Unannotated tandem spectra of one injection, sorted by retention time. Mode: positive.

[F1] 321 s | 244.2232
m/z 162.951 = 3523; 184.174 = 6066; 185.115 = 7211; 203.112 = 5983; 209.125 = 10000; 227.190 = 3768.

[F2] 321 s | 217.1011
m/z 143.052 = 1323; 175.954 = 775; 181.153 = 562; 182.007 = 722; 215.089 = 909; 217.104 = 10000.

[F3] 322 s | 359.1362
m/z 136.921 = 842; 172.943 = 1077; 190.951 = 1947; 208.962 = 751; 305.107 = 922; 323.123 = 1083; 341.129 = 10000; 342.138 = 1144; 343.134 = 513; 359.141 = 7124.

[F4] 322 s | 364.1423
m/z 172.940 = 4685; 190.955 = 6665; 192.040 = 4023; 196.968 = 5254; 265.158 = 3694; 341.128 = 10000; 342.130 = 3784; 343.122 = 3394; 344.869 = 5107; 359.143 = 7329.

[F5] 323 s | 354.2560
m/z 105.079 = 1615; 109.063 = 1659; 127.146 = 1111; 159.075 = 1482; 210.890 = 1407; 212.913 = 1437; 228.896 = 1704; 301.881 = 1126; 330.897 = 1230; 354.258 = 10000.

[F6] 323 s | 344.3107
m/z 112.074 = 786; 174.944 = 869; 240.238 = 768; 276.264 = 786; 278.285 = 1279; 291.267 = 1371; 308.291 = 10000; 309.304 = 1060; 326.304 = 2322; 344.311 = 1902.

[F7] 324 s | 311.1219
m/z 142.936 = 1014; 160.941 = 672; 219.112 = 609; 227.086 = 507; 238.887 = 438; 266.015 = 425; 268.263 = 418; 295.150 = 457; 309.133 = 431; 311.124 = 10000.

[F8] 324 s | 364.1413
m/z 97.027 = 1903; 193.883 = 1737; 305.113 = 2175; 341.131 = 10000; 342.129 = 2161; 344.883 = 2085; 359.139 = 6709; 362.200 = 2040; 362.314 = 1827; 364.143 = 3655.

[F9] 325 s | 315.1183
m/z 105.032 = 1530; 120.099 = 872; 149.058 = 10000; 150.067 = 798; 190.892 = 543; 239.887 = 429; 263.241 = 698; 268.313 = 436; 292.913 = 1187; 306.198 = 496.

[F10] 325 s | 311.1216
m/z 112.079 = 561; 137.128 = 501; 142.939 = 882; 147.097 = 615; 160.947 = 488; 173.116 = 481; 247.867 = 808; 268.261 = 488; 279.037 = 601; 311.123 = 10000.

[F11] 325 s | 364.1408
m/z 190.956 = 4768; 192.872 = 2954; 208.961 = 4092; 228.897 = 2996; 294.883 = 2004; 341.130 = 7871; 344.140 = 2152; 344.877 = 5928; 359.146 = 10000; 360.149 = 2427.

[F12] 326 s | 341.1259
m/z 154.936 = 524; 172.941 = 641; 190.951 = 2893; 208.963 = 781; 280.263 = 746; 307.895 = 493; 312.710 = 637; 321.235 = 506; 323.119 = 1069; 341.129 = 10000.

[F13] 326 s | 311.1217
m/z 142.935 = 2700; 161.074 = 576; 214.234 = 604; 227.066 = 887; 249.939 = 567; 283.180 = 741; 283.884 = 759; 293.170 = 448; 309.142 = 595; 311.122 = 10000.

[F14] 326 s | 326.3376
m/z 96.117 = 262; 97.083 = 423; 175.022 = 298; 279.107 = 219; 289.894 = 321; 290.901 = 215; 291.112 = 192; 292.813 = 255; 324.328 = 376; 326.340 = 10000.

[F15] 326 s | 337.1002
m/z 116.014 = 1033; 208.973 = 1676; 303.157 = 601; 310.834 = 1243; 321.111 = 587; 337.102 = 10000.

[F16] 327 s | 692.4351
m/z 103.075 = 8384; 117.090 = 10000; 131.107 = 2146; 133.086 = 2075; 147.102 = 5166; 177.111 = 2123; 505.295 = 1650; 619.088 = 1556; 690.405 = 1852; 690.886 = 1545.

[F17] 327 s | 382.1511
m/z 95.086 = 3088; 99.007 = 3552; 234.099 = 4941; 341.129 = 7412; 357.263 = 2664; 359.135 = 10000; 360.147 = 4209; 361.131 = 3630; 364.199 = 3242; 377.152 = 9111.

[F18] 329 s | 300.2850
m/z 252.269 = 1033; 264.267 = 717; 265.263 = 385; 282.278 = 10000; 282.323 = 304; 283.281 = 2000; 300.287 = 1558.

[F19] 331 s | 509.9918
m/z 127.076 = 3240; 237.250 = 2961; 257.870 = 3101; 349.130 = 2905; 433.945 = 3352; 459.815 = 2654; 498.486 = 9775; 507.242 = 3491; 507.505 = 10000; 507.764 = 2654.

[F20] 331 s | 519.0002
m/z 103.077 = 4453; 129.089 = 3958; 183.041 = 4241; 248.917 = 7739; 271.155 = 4275; 321.966 = 4734; 487.467 = 4170; 498.489 = 7773; 507.494 = 10000; 516.508 = 4099.

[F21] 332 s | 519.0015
m/z 103.074 = 9307; 133.091 = 5356; 147.100 = 10000; 177.115 = 6406; 187.108 = 5566; 191.123 = 2815; 498.483 = 3362; 507.499 = 4370; 507.998 = 3130; 516.505 = 3362.

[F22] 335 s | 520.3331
m/z 103.074 = 1160; 133.086 = 613; 177.109 = 761; 184.072 = 10000; 185.076 = 967; 191.129 = 616; 498.490 = 1126; 502.327 = 563; 507.496 = 1316; 520.338 = 6279.

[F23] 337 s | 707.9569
m/z 103.074 = 10000; 117.091 = 8428; 133.084 = 3425; 147.103 = 3477; 177.112 = 3223; 278.909 = 3452; 291.175 = 2969; 514.313 = 2996; 607.359 = 2944; 691.447 = 4163.

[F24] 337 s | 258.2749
m/z 84.961 = 178; 103.078 = 185; 167.070 = 178; 173.928 = 164; 199.166 = 253; 219.014 = 65; 240.263 = 155; 256.296 = 440; 258.279 = 10000.

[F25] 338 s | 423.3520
m/z 320.294 = 10000; 321.299 = 2805; 322.301 = 339; 405.161 = 405; 423.356 = 2905.

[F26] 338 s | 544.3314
m/z 129.091 = 1001; 184.073 = 10000; 185.074 = 1246; 199.172 = 3503; 389.850 = 883; 501.114 = 919; 521.220 = 1001; 541.991 = 1528; 542.329 = 928; 544.336 = 3284.

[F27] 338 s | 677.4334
m/z 117.096 = 5059; 147.099 = 4314; 161.115 = 4548; 199.166 = 10000; 205.145 = 5332; 216.130 = 4509; 224.134 = 5806; 259.157 = 4902; 519.308 = 5845; 675.769 = 4863.

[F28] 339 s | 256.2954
m/z 133.099 = 135; 196.949 = 154; 204.941 = 150; 210.937 = 172; 240.853 = 95; 252.102 = 119; 256.298 = 10000.

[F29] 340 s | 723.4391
m/z 104.076 = 2856; 225.185 = 4670; 262.896 = 3076; 313.160 = 2583; 523.297 = 2556; 555.912 = 3242; 581.678 = 3379; 641.349 = 2856; 644.735 = 2637; 723.447 = 10000.

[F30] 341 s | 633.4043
m/z 89.059 = 3872; 103.075 = 6143; 117.090 = 10000; 133.084 = 2878; 147.101 = 4275; 161.115 = 2744; 175.133 = 3232; 221.142 = 2644; 427.147 = 2507; 449.288 = 3704.

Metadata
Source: Homo sapiens
Mass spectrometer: maXis
Method: C18 reverse phase, ESI positive, maXis
Material: facial skin swab
Extract: ethanol-water 1:1
Clinical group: healthy
Dataset: Shiseido skin samples
